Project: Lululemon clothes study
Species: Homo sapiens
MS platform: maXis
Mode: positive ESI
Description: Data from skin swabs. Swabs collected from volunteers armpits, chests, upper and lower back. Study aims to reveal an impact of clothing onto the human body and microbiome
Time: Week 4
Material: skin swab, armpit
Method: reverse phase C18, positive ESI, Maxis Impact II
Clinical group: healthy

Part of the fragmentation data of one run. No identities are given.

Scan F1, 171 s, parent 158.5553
90.9808;0.122, 97.0647;0.446, 107.0855;0.324, 109.1001;0.297, 119.0021;0.243, 128.9359;0.230,
131.0224;0.324, 139.0565;0.541, 141.0858;0.311, 141.9576;0.284, 145.0143;0.392, 147.0493;1.000

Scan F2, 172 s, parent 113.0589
96.0508;0.082, 96.0801;0.105, 113.0602;1.000

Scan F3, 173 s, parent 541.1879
181.0484;1.000, 182.0508;0.290, 193.0709;0.137, 199.1812;0.130, 241.1023;0.179, 242.1116;0.137,
281.1370;0.206, 283.1518;0.408, 307.1125;0.130, 313.1533;0.141, 323.1463;0.137, 329.0703;0.134,
343.1043;0.218, 344.1017;0.172, 387.0513;0.137, 457.2110;0.149, 501.1772;0.145, 539.2812;0.156

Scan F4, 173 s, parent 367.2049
101.0662;0.159, 137.0579;0.168, 139.0539;0.155, 140.0490;0.173, 175.1369;0.203, 181.0820;0.150,
183.0948;0.159, 194.1626;0.159, 218.1281;0.438, 219.1338;0.217, 235.0820;0.164, 236.1402;1.000,
237.1445;0.230, 253.1552;0.159, 304.1083;0.155, 365.1385;0.230, 365.1932;0.257, 367.2039;0.792

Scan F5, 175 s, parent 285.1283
109.0989;0.116, 127.0756;0.127, 151.0607;0.127, 152.1086;0.124, 154.0764;0.105, 164.1075;0.101,
181.0489;0.150, 195.0322;0.101, 209.1081;0.131, 244.0466;0.101, 245.0837;0.165, 249.1943;0.109,
259.1344;0.112, 265.0732;0.135, 267.0996;0.101, 267.1632;0.187, 283.1478;0.146, 285.1286;1.000

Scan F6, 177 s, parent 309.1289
101.0582;0.096, 129.0534;0.094, 160.0763;0.080, 177.1563;0.086, 181.0499;0.231, 183.0572;0.083,
219.0170;0.094, 221.0405;0.078, 247.0112;0.096, 250.1165;0.086, 251.1126;0.080, 251.1662;0.089,
270.0310;0.091, 283.0865;0.131, 304.1328;0.080, 307.1523;0.118, 307.1849;0.161, 309.1311;1.000

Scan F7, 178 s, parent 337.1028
107.0956;0.173, 139.1149;0.198, 165.0605;0.167, 187.0775;0.173, 205.0844;0.185, 207.1028;0.253,
228.1342;0.222, 237.1276;0.185, 241.0815;0.222, 242.1246;0.204, 257.0868;0.198, 270.0701;0.309,
288.1233;0.241, 317.1490;0.321, 320.1721;0.173, 327.1008;0.185, 335.1441;0.302, 337.1067;1.000

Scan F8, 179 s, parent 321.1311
158.9946;0.223, 162.0121;0.231, 163.0657;0.248, 167.0673;0.223, 171.0991;0.215, 181.0530;0.322,
183.1407;0.240, 195.1685;0.264, 202.1065;0.413, 203.0702;0.264, 239.1097;0.248, 246.0824;0.281,
273.0894;0.364, 280.0875;0.306, 282.1016;0.231, 283.1019;0.289, 291.1068;0.223, 321.1336;1.000

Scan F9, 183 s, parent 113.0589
113.0381;0.080, 113.0600;1.000

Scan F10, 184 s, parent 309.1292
122.0430;0.092, 139.0492;0.086, 148.0796;0.113, 151.1121;0.105, 155.0767;0.100, 170.2068;0.097,
183.0598;0.089, 183.1353;0.089, 204.1103;0.097, 213.1069;0.092, 219.0788;0.121, 235.0880;0.108,
244.1182;0.097, 289.1409;0.159, 291.0982;0.097, 293.2195;0.097, 307.1484;0.750, 309.1318;1.000

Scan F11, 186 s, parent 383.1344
111.0449;0.134, 152.0694;0.160, 177.0420;0.126, 177.1003;0.152, 198.0164;0.126, 206.0979;0.123,
211.0955;0.175, 215.0751;0.130, 248.1393;0.282, 249.1417;1.000, 250.1495;0.216, 282.0905;0.138,
286.1017;0.126, 291.1393;0.156, 364.1398;0.123, 365.2061;0.234, 367.1634;0.130, 381.1848;0.286

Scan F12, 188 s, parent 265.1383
109.0625;0.048, 125.0958;0.050, 145.0647;0.048, 153.0967;0.062, 165.1323;0.043, 167.1113;0.090,
173.0602;0.051, 205.0886;0.079, 207.1372;0.047, 209.1175;0.166, 229.0407;0.043, 229.1583;0.051,
231.1307;0.065, 247.0893;0.050, 247.1334;0.045, 249.1449;0.068, 263.0993;0.057, 265.1418;1.000
